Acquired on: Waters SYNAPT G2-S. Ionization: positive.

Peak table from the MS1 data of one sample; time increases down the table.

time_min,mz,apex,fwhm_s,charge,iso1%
0.70,164.921,3.7e3,37,-,-
0.76,123.056,3.8e3,12,-,-
0.76,203.052,3.4e3,17,-,-
0.76,314.085,3.4e3,20,-,-
0.76,102.055,3.3e3,12,-,-
0.76,182.058,3.1e3,25,-,-
0.76,205.068,2.9e3,17,-,-
0.76,125.071,2.9e3,33,-,-
0.76,332.096,1.5e3,32,-,-
0.76,187.071,1.4e3,17,-,-
0.85,154.049,3.9e3,13,-,-
0.85,183.076,3.3e3,20,-,-
0.85,128.071,3.3e3,34,-,-
0.85,169.061,3.0e3,17,-,-
0.85,187.108,2.6e3,17,-,-
0.85,126.092,2.3e3,17,-,-
0.85,189.124,1.8e3,13,-,-
0.85,170.081,1.8e3,28,-,-
0.85,152.057,1.7e3,25,-,-
0.85,158.913,1.7e3,17,-,-
0.85,173.092,1.5e3,17,-,-
0.85,466.981,1.3e3,17,-,-
0.85,451.007,1.3e3,17,-,-
0.85,147.077,1.0e3,28,-,-
0.85,179.045,9.2e2,20,-,-
0.85,263.074,8.6e2,17,-,-
0.85,280.092,7.4e2,28,-,-
0.91,230.990,3.9e3,17,-,-
0.91,132.988,3.7e3,20,-,-
0.91,142.939,1.9e3,17,-,-
0.91,155.045,1.2e3,12,-,-
0.91,350.124,1.1e3,15,-,-
0.91,150.019,1.0e3,15,-,-
0.99,415.965,3.4e3,15,-,-
0.99,247.108,3.0e3,20,-,-
0.99,404.997,2.5e3,15,-,-
0.99,349.139,1.2e3,15,-,-
0.99,138.066,1.1e3,15,-,-
0.99,172.097,1.1e3,25,-,-
0.99,173.961,9.2e2,16,-,-
0.99,186.992,6.4e2,25,-,-
1.04,171.113,3.4e3,12,-,-
1.04,157.098,3.3e3,16,-,-
1.04,181.097,2.8e3,23,-,-
1.04,325.053,2.4e3,41,-,-
1.04,158.129,2.3e3,29,-,-
1.04,248.149,2.0e3,20,-,-
1.04,367.063,1.8e3,20,-,-
1.04,211.108,1.7e3,23,-,-
1.04,255.074,1.7e3,20,-,-
1.04,230.981,1.4e3,20,-,-
1.04,261.083,1.3e3,15,-,-
1.04,245.097,1.2e3,16,-,-
1.04,111.008,1.1e3,16,-,-
1.04,311.074,1.0e3,16,-,-
1.04,750.302,9.3e2,28,-,-
1.10,230.103,4.0e3,20,-,-
1.10,212.054,3.7e3,23,-,-
1.10,194.043,3.4e3,20,-,-
1.10,269.110,2.6e3,28,-,-
1.10,258.060,2.5e3,32,-,-
1.10,184.097,2.1e3,25,-,-
1.10,499.116,2.1e3,23,-,-
1.10,129.103,2.0e3,25,-,-
1.10,197.006,1.6e3,16,-,-
1.10,167.071,1.5e3,15,-,-
1.10,311.124,1.1e3,23,-,-
1.10,238.094,1.1e3,28,-,-
1.10,168.030,7.8e2,28,-,-
1.18,256.092,3.4e3,13,-,-
1.18,143.035,2.7e3,31,-,-
1.18,213.124,2.4e3,20,-,-
1.18,227.139,2.0e3,28,-,-
1.18,288.119,1.9e3,20,-,-
1.18,198.074,1.4e3,20,-,-
1.18,213.037,1.2e3,15,-,-
1.18,148.062,8.9e2,28,-,-
1.18,182.045,8.1e2,16,-,-
1.18,269.160,4.6e2,21,-,-
1.24,185.067,2.0e3,25,-,-
1.24,157.073,1.9e3,13,-,-
1.24,299.066,1.7e3,16,-,-
1.24,274.165,6.3e2,20,-,-
1.24,176.033,5.1e2,28,-,-
1.24,375.187,5.0e2,20,-,-
1.24,122.059,4.8e2,25,-,-
1.24,289.033,4.2e2,16,-,-
1.32,379.085,1.9e3,28,1,25
1.32,342.079,1.1e3,25,-,-
1.32,273.059,1.1e3,25,-,-
1.32,169.134,8.7e2,16,-,-
1.32,283.042,6.3e2,28,-,-
1.32,159.957,5.0e2,31,-,-
1.32,125.987,4.3e2,25,-,-
1.32,366.179,4.3e2,16,-,-
1.32,189.009,4.1e2,20,-,-
1.37,181.050,3.4e3,12,-,-
1.37,110.060,2.9e3,16,-,-
1.37,136.932,2.7e3,53,-,-
1.37,104.071,2.6e3,28,-,-
1.37,175.048,2.5e3,16,-,-
1.37,185.042,2.4e3,25,-,-
1.37,108.045,2.0e3,16,-,-
1.37,149.023,1.9e3,16,-,-
1.37,357.104,1.9e3,31,-,-
1.37,185.093,1.9e3,16,-,-
1.37,341.048,1.7e3,20,-,-
1.37,190.017,1.6e3,12,-,-
1.37,143.002,1.4e3,28,-,-
1.37,200.072,1.2e3,20,-,-
1.37,300.050,9.7e2,23,-,-
1.37,358.107,8.2e2,25,-,-
1.37,294.107,5.8e2,28,-,-
1.37,247.050,5.1e2,25,-,-
1.37,141.959,4.9e2,36,-,-
1.37,164.930,4.2e2,15,-,-
1.37,369.079,3.6e2,20,-,-
1.37,269.058,3.3e2,20,-,-
1.45,287.099,1.1e3,44,-,-
1.45,335.115,7.4e2,28,-,-
1.45,339.093,6.5e2,33,-,-
1.45,250.960,5.1e2,33,-,-
1.45,177.958,4.2e2,28,-,-
1.45,301.079,3.8e2,20,-,-
1.51,184.060,3.8e3,15,-,-
1.51,359.037,3.6e3,16,-,-
1.51,233.113,2.8e3,12,-,-
1.51,381.018,2.2e3,16,-,-
1.51,187.108,1.9e3,12,-,-
1.51,182.996,6.4e2,28,-,-
1.51,309.082,4.7e2,33,-,-
1.51,110.009,3.1e2,25,-,-
1.57,232.064,3.7e3,15,-,-
1.57,125.024,2.8e3,28,-,-
1.57,251.137,2.5e3,23,-,-
1.57,155.082,2.3e3,20,-,-
1.57,423.088,2.2e3,12,-,-
1.57,279.094,2.2e3,66,-,-
1.57,159.066,1.7e3,20,-,-
1.57,212.104,1.7e3,23,-,-
1.57,243.075,1.6e3,20,-,-
1.57,162.022,1.5e3,44,-,-
1.57,249.054,1.1e3,25,-,-
1.57,180.981,8.1e2,23,-,-
1.65,267.003,2.9e3,12,-,-
1.65,265.085,1.9e3,16,-,-
1.65,244.061,1.5e3,23,-,-
1.65,227.126,1.2e3,20,-,-
1.65,195.913,9.6e2,28,-,-
1.65,187.059,7.9e2,31,-,-
1.65,259.076,6.2e2,20,-,-
1.65,151.923,4.3e2,23,-,-
1.70,150.092,3.7e3,46,-,-
1.70,334.112,3.7e3,40,-,-
1.70,312.130,3.1e3,45,-,-
1.70,209.093,2.8e3,21,-,-
1.78,230.139,3.3e3,25,-,-
1.78,230.080,2.5e3,21,-,-
1.78,174.091,2.4e3,25,-,-
1.78,204.066,2.4e3,36,-,-
1.78,210.076,2.4e3,37,-,-
1.78,201.074,1.7e3,17,-,-
1.84,375.224,3.7e3,21,-,-
1.84,213.074,2.5e3,20,-,-
1.84,198.076,2.4e3,17,-,-
1.84,152.034,2.4e3,20,-,-
1.84,226.119,2.2e3,17,-,-
1.84,163.062,2.1e3,25,-,-
1.93,122.026,3.4e3,21,-,-
1.93,292.103,3.2e3,16,-,-
1.93,269.150,2.8e3,29,-,-
1.93,129.055,2.4e3,24,-,-
1.93,453.100,1.4e3,16,-,-
1.93,178.087,1.4e3,46,-,-
1.93,124.076,1.1e3,28,-,-
1.99,189.124,3.7e3,25,-,-
1.99,283.074,3.6e3,21,-,-
1.99,215.089,3.6e3,17,-,-
1.99,139.039,3.2e3,46,-,-
1.99,145.064,2.9e3,12,-,-
1.99,301.139,2.7e3,24,-,-
1.99,267.133,2.7e3,16,-,-
1.99,238.107,2.4e3,24,-,-
1.99,186.020,2.3e3,16,-,-
1.99,215.139,2.3e3,37,-,-
1.99,155.070,2.0e3,16,-,-
1.99,326.086,2.0e3,20,-,-
1.99,127.051,2.0e3,32,-,-
1.99,169.049,1.5e3,24,-,-
1.99,243.169,1.4e3,29,-,-
1.99,234.080,1.3e3,20,-,-
1.99,138.092,1.0e3,25,-,-
1.99,250.113,9.7e2,46,-,-
2.05,197.092,3.2e3,37,-,-
2.05,309.142,2.7e3,12,-,-
2.05,164.071,2.3e3,37,-,-
2.05,267.083,1.9e3,45,-,-
2.05,186.057,1.8e3,37,-,-
2.05,194.081,1.5e3,29,-,-
2.13,327.141,3.9e3,20,-,-
